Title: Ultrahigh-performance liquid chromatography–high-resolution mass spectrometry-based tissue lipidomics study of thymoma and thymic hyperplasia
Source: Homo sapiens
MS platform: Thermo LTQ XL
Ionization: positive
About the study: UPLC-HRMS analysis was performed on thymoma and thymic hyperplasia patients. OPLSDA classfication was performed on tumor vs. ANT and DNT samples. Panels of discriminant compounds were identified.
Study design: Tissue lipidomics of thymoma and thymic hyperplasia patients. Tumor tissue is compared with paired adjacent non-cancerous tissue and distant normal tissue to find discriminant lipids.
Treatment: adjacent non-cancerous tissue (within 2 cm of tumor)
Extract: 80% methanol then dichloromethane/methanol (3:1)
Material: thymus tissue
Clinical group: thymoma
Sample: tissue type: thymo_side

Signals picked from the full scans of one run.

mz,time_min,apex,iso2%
669.620,15.56,3.1e3,-
429.327,15.56,2.9e3,-
393.290,15.56,2.5e3,-
978.830,15.56,2.5e3,-
261.065,15.56,2.1e3,-
176.091,15.56,2.1e3,-
696.647,15.56,1.8e3,-
273.016,15.56,1.6e3,-
737.645,15.57,6.2e3,-
775.661,15.57,3.1e3,-
370.294,15.57,2.8e3,-
132.112,15.57,2.0e3,-
977.817,15.57,1.4e3,-
732.613,15.59,5.4e3,-
940.794,15.59,4.8e3,-
730.604,15.59,2.6e3,-
273.253,15.59,2.4e3,-
721.575,15.61,3.0e3,-
972.787,15.61,2.6e3,-
720.683,15.61,2.2e3,-
315.426,15.61,1.6e3,-
698.627,15.63,6.4e3,-
201.008,15.63,6.0e3,-
650.642,15.63,5.1e3,-
772.681,15.63,3.5e3,-
850.301,15.63,3.2e3,-
120.065,15.63,3.0e3,-
316.963,15.63,2.8e3,-
232.190,15.63,2.3e3,-
146.172,15.63,2.3e3,-
656.616,15.63,2.1e3,-
518.455,15.63,2.1e3,-
128.081,15.64,3.1e3,-
626.634,15.64,2.9e3,-
712.678,15.64,2.3e3,-
944.753,15.64,2.3e3,-
198.635,15.64,1.7e3,-
118.141,15.64,1.5e3,-
961.822,15.66,4.6e3,-
746.638,15.66,2.8e3,-
